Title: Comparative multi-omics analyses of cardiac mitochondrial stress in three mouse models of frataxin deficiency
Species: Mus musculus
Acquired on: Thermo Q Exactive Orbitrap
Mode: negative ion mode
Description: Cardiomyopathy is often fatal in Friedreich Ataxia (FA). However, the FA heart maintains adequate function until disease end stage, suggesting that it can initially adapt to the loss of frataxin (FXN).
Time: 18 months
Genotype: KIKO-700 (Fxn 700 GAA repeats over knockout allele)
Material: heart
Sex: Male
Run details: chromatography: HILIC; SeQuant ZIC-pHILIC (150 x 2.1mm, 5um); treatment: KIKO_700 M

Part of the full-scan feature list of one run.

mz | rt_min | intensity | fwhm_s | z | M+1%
217.012 | 8.17 | 4.6e4 | 18 | - | -
143.046 | 8.17 | 4.3e4 | 21 | - | -
232.037 | 8.17 | 4.2e4 | 9 | - | -
187.001 | 8.17 | 3.4e4 | 16 | - | -
119.947 | 8.19 | 9.9e4 | 81 | - | -
296.073 | 8.19 | 4.2e4 | 19 | - | -
86.025 | 8.19 | 3.2e4 | 10 | - | -
172.025 | 8.19 | 1.2e4 | 11 | - | -
359.027 | 8.21 | 7.5e4 | 21 | - | -
313.039 | 8.21 | 7.0e4 | 26 | - | -
343.050 | 8.21 | 4.3e4 | 10 | - | -
114.024 | 8.21 | 3.2e4 | 24 | - | -
99.045 | 8.21 | 2.9e4 | 19 | - | -
169.025 | 8.21 | 2.9e4 | 9 | - | -
182.009 | 8.21 | 2.9e4 | 109 | - | -
139.040 | 8.21 | 2.8e4 | 10 | - | -
523.020 | 8.21 | 1.3e4 | 6 | - | -
115.021 | 8.23 | 1.2e5 | 21 | - | -
190.026 | 8.23 | 3.9e4 | 4 | - | -
188.056 | 8.23 | 1.5e4 | 24 | - | -
186.992 | 8.25 | 5.4e4 | 5 | - | -
411.020 | 8.25 | 3.7e4 | 6 | - | -
182.049 | 8.27 | 9.5e4 | 12 | - | -
329.016 | 8.27 | 8.6e4 | 28 | - | -
201.053 | 8.27 | 4.7e4 | 11 | - | -
125.900 | 8.27 | 2.3e4 | 10 | - | -
178.050 | 8.29 | 3.9e4 | 36 | - | -
121.041 | 8.29 | 2.1e4 | 7 | - | -
225.098 | 8.29 | 2.0e4 | 9 | - | -
201.049 | 8.29 | 1.7e4 | 7 | - | -
136.891 | 8.31 | 3.5e4 | 19 | - | -
137.987 | 8.31 | 2.8e4 | 12 | - | -
292.031 | 8.31 | 2.1e4 | 7 | - | -
72.009 | 8.31 | 2.0e4 | 11 | - | -
154.026 | 8.33 | 3.5e4 | 19 | - | -
274.962 | 8.33 | 3.4e4 | 14 | - | -
114.030 | 8.33 | 2.1e4 | 16 | - | -
188.035 | 8.33 | 1.8e4 | 15 | - | -
140.968 | 8.33 | 1.6e4 | 7 | - | -
166.026 | 8.33 | 1.4e4 | 11 | - | -
